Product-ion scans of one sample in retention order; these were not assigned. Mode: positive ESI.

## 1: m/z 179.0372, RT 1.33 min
179.0368 999
151.0873 151
119.0495 63
151.0401 57
137.0713 55
165.0748 52
138.9767 48
162.0195 47
89.9661 43

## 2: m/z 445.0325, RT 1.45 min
383.0326 999
134.0602 360
445.0327 349
427.0232 270
267.9898 204
224.0006 96
205.9902 88
178.0494 81
401.0445 77
249.9793 53
365.0219 50

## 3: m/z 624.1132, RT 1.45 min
385.0715 999
208.0284 854
270.0284 626
226.0387 620
429.0613 507
252.0175 333
447.0727 279
341.0811 269
367.0596 152
403.0816 134
343.0630 62
359.0930 58
190.0174 57
208.8016 52
378.7187 48
81.0401 47
228.7547 46
288.0366 42
58.9065 42

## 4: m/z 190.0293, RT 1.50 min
162.0552 999
134.0610 63
160.0922 61
167.1182 52
116.0494 48

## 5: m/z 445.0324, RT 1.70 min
383.0327 999
445.0322 438
134.0604 365
427.0225 288
267.9904 177
401.0414 117
224.0010 114
178.0506 107
205.9893 64
341.7130 63
160.0394 61
86.0971 49
264.2636 49
341.0208 48
121.0743 47
268.8043 47

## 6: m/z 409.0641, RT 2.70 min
166.0435 999
211.0411 924
409.0636 690
210.0333 97
391.0558 85
164.0278 65
343.0860 47

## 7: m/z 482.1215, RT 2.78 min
482.1194 999
464.1088 898
446.0981 658
86.0971 412
428.0885 391
166.0503 335
70.0657 280
120.0809 257
110.0717 216
72.0815 167
327.0920 163
84.0815 163
156.0771 127
116.0711 113
129.1022 109
156.0118 107
108.0449 100
180.1020 79
136.0755 69
166.0867 69
124.0763 65
74.0606 62
138.0913 59
84.0450 58
70.0625 53
292.7487 52
87.1004 50
166.9081 49
81.0702 49
281.1214 47
76.8992 47
111.0049 46
85.0100 45
148.0387 45
69.9396 42
56.0503 39

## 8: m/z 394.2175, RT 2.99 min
180.1020 999
303.1704 476
124.0759 152

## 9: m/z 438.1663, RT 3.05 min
438.1620 999
420.1558 659
180.1021 541
124.0762 251
70.0658 244
123.0554 230
86.0969 212
402.1436 178
84.0815 161
116.0709 161
303.1709 154
138.0914 121
420.1080 114
402.0970 108
120.0811 108
72.0815 105
207.1130 103
314.1064 100
420.2036 99
141.0661 95
314.1638 90
89.0603 88
121.0653 88
133.1015 85
85.0291 84
69.0707 78
377.1478 72
81.0706 70
148.0416 69
107.0492 69
299.1995 68
84.0450 68
131.0858 65
124.0588 64
166.0867 61
137.0805 61

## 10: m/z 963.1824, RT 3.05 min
482.0953 999
340.0754 363
260.1183 315
95.0609 173
156.0115 134
352.1547 77
416.1174 65
291.1006 56
259.1105 52
167.0730 42
292.1071 40

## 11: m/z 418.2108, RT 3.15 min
294.1361 999
262.1213 202
418.2136 168
120.0811 62
261.1150 55
293.1497 55
85.0291 40

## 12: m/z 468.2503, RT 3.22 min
344.1731 999
450.1299 324
156.0746 280
468.2504 251
110.0695 205
343.1652 153
285.1597 141
432.1184 131
414.1085 65

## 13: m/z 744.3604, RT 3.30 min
180.1019 999
303.1703 372
317.1130 107
124.0759 96

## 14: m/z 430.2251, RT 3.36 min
430.2301 999
95.0860 748
291.1953 743
85.0289 729
81.0706 666
129.0549 652
273.1858 594
266.0350 578
412.2146 577
213.1643 575
147.1174 552
93.0705 521
155.0705 520
161.1331 492
111.0447 471
128.0709 467
70.0657 454
171.1170 423
107.0863 400
133.1017 394
67.0550 385
121.1017 377
105.0707 358
173.1325 352
131.0861 347
119.0860 341
187.1482 335
145.1018 330
109.1017 314
88.0398 311
124.0760 300
86.0973 286
117.0702 278
116.0710 250
159.1169 244
95.0611 243

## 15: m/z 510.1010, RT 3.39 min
249.0567 999
94.0531 563
266.0356 347
184.0873 330
260.1183 245
95.0609 215
234.0456 143
292.1083 112
261.1263 108
185.0951 104
340.0755 63
259.1104 57
167.0733 51
276.1135 49

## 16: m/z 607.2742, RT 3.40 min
180.1021 999
303.1701 369
317.1134 149
124.0760 89
299.1026 72
303.0976 47
86.0970 46
166.0866 43

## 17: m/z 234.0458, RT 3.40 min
94.0531 999
234.0459 351
202.0739 236
171.9826 191
169.0761 140
170.0839 105
168.0681 105
76.0314 68
139.9926 50
67.0425 45
187.0325 45
79.0186 44
91.0184 41
199.0323 41

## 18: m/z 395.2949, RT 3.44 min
395.2948 999
95.0861 128
299.1997 103
81.0706 96
325.2168 92
109.1017 82
124.0762 76
171.1169 76
107.0860 73
84.0813 71
187.1484 70
157.1014 69
173.1327 66
119.0858 64
147.1169 63
149.1328 61
133.1012 60
211.1490 58
257.1540 56
121.1014 56
105.0704 55
85.0290 55
285.1859 53
145.1013 52
143.0859 51
249.1651 51
69.0706 49
225.1633 48
199.1485 46
180.1020 45
207.1375 45
137.0964 44
135.1172 44
201.1640 43
159.1169 42
341.2106 42

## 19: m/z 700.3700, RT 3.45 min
180.1021 999
303.1703 373
273.1237 176
124.0759 90
398.2072 87

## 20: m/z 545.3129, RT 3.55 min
421.2361 999
545.3100 506
297.1595 464
271.1443 409
406.2119 251
420.2282 247
298.1680 100
124.0763 99
180.1021 64
72.0816 52
84.0816 50
405.2043 48

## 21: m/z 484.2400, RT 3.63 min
359.1602 999
331.1653 283
180.1019 186
166.0863 122
132.0114 96
152.0708 89
122.0274 83
303.1709 80
187.0754 63
271.1438 61
194.0806 55
109.1015 44
466.2222 43
215.1074 42
124.0759 41
484.2431 40

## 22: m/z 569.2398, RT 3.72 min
440.1819 999
394.1762 239
422.1712 233
130.0653 85
287.1389 59
404.1600 50

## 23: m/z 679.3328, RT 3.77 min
192.1021 999
301.1542 243
317.1874 235
389.1726 202
166.0862 189
264.0875 171
343.1657 138
124.0761 126
204.1023 117
220.0971 111
291.1698 104
248.0916 70
218.0817 64
194.1187 56
86.0973 48
70.0657 46
554.2457 44
492.2502 41

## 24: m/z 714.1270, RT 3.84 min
95.0610 999
335.1420 719
572.1046 675
474.1382 558
350.1292 494
415.0971 346
351.1373 323
349.1212 321
367.1318 313
381.1120 305
334.1352 266
492.1506 232
157.0068 199
620.0729 185
473.1284 167
428.1859 144
169.0764 141
168.0684 130
538.0990 121
447.0872 115
382.1191 107
333.1257 102
556.1090 94
508.1466 89
416.1044 81
397.0841 78
366.1272 74
180.1020 66
70.0660 63
426.1625 57
399.1041 56
414.0935 55
259.1006 54
156.0115 53
228.1627 52
328.7643 48

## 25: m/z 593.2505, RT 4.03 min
289.1546 999
287.0914 482
151.0390 437
305.1018 430
149.0598 291
229.1335 184
139.0391 152
301.1552 67
180.1024 41

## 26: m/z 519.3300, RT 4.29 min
519.3343 999
81.0707 147
501.3162 143
109.1021 127
107.0863 120
119.0859 93
207.1001 91
124.0764 90
95.0863 77
159.1174 76
72.0820 72
145.1014 66
126.0637 65
465.3013 65
121.1014 64
111.0445 60
197.1363 58
105.0706 58
67.0555 49
59.9261 47

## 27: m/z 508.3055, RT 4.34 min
508.3034 999
337.2524 866
490.2949 646
159.1168 465
236.0918 429
319.2426 404
147.1169 371
355.2631 351
161.1327 350
136.0393 306
309.2587 300
133.1014 289
107.0861 284
145.1014 271
119.0856 255
95.0860 246
218.0814 245
81.0705 222
173.1325 220
213.1637 216
199.1481 212
215.1788 202
121.1014 189
135.1166 185
154.0502 184
131.0855 183
109.1017 181
93.0702 178
105.0702 175
185.1327 173
177.1275 149
149.1328 140
85.0291 135
157.1015 128
227.1430 126
67.0550 126

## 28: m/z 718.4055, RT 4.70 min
162.1126 999
180.1022 131
171.1204 111
87.0269 84
60.0816 55
416.2471 42
248.0933 41
536.2938 41

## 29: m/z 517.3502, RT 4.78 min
517.3500 999
184.0733 106
487.3770 102
142.9389 92
316.8799 49
85.0230 45
210.2031 43
95.0860 43
217.0657 43
87.1180 41
109.1015 40
81.0708 38

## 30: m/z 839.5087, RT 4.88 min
411.1984 999
429.2088 750
409.1831 195
427.1933 154
447.2125 116
445.2014 84
508.5322 84
491.0037 80
488.3946 79
679.1892 77
452.8309 77
111.0446 64
114.8863 61
78.9976 57

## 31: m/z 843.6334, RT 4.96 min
397.3100 999
415.3228 358
213.1645 144
357.2775 117
227.1792 105
799.0717 92
703.2554 74
241.1953 71
257.2052 69
220.0103 65
125.0948 64
147.1175 63
245.1922 61
193.0476 59
88.0579 53

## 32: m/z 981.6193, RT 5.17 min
313.2741 999
454.2931 266
62.0608 220
436.2825 125
72.0817 82
579.1911 80
493.3181 79
386.3377 78
626.1586 78
393.2404 77
259.8706 76
495.2314 75
180.8254 72
261.8197 70
434.3007 70
80.0395 67
51.0408 50

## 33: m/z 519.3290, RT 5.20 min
519.3273 999
95.0862 120
104.1075 109
501.3204 98
109.1014 67
147.1172 66
105.1109 56
295.1526 53
81.0706 53
433.2950 48
86.0973 45
312.7943 45
72.9169 40
52.0005 37
53.0845 34

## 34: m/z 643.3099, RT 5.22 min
313.1524 999
202.0841 847
325.1523 439
611.2853 210
341.1483 187
146.0581 151
309.1219 127
353.1459 101
370.1888 94
643.3080 77
188.0697 72
126.0225 70
309.1565 61
277.1323 52
276.1251 52
323.1381 46
281.1628 43
311.1393 41
443.2225 41

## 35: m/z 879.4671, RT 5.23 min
299.1390 999
180.1020 579
464.2179 571
303.1698 405
589.3000 113
297.1227 109
452.2186 88
287.1405 77
500.1273 64
192.1011 59
603.9823 57
124.0763 53
515.4540 53
194.1184 46
97.0420 46
169.1331 42

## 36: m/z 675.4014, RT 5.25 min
120.0811 999
458.3426 166
504.3477 115
204.1025 77
339.2695 68
486.3364 60
354.4029 47
183.1159 46
581.1094 45
383.3477 45
319.7129 45
384.2135 44
411.6913 43
59.0501 42
204.8422 42

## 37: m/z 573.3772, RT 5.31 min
573.3770 999
81.0705 138
95.0861 138
387.3272 124
243.9871 94
119.0857 92
79.0550 88
249.9434 88
126.0224 86
224.7404 85
69.0706 84
186.9440 84
483.6989 84
254.2498 83
87.9630 81
213.9206 81
160.8296 78
337.0495 75
67.0550 75
236.1873 72
50.9550 58

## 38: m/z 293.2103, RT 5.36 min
293.2091 999
95.0861 141
151.1122 136
275.2019 117
81.0706 108
93.0705 81
67.0550 79
109.1015 76
95.0498 71
119.0862 70
99.0809 65
105.0700 62
71.0862 61
83.0861 54
107.0858 53
69.0706 52
135.1172 50
55.0550 46
123.1170 45
121.1018 45
139.1120 43
149.1325 41
91.0547 36
162.1484 36
146.9519 35

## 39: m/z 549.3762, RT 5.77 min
549.3768 999
297.1689 204
325.1993 201
104.0527 77
81.0705 76
50.0625 52

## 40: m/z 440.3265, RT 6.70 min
440.3269 999
158.0341 187
305.2817 143
226.8769 63
112.0795 62
83.0964 58
55.0812 52

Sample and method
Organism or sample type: Homo sapiens
MS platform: Q Exactive
Study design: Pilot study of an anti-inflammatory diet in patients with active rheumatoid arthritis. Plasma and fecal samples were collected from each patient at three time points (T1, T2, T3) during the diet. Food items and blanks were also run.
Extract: methanol-water (1:1)
Time: visit T3
Clinical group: rheumatoid arthritis
Treatment: anti-inflammatory diet
Method: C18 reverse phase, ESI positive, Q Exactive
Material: feces
Dataset: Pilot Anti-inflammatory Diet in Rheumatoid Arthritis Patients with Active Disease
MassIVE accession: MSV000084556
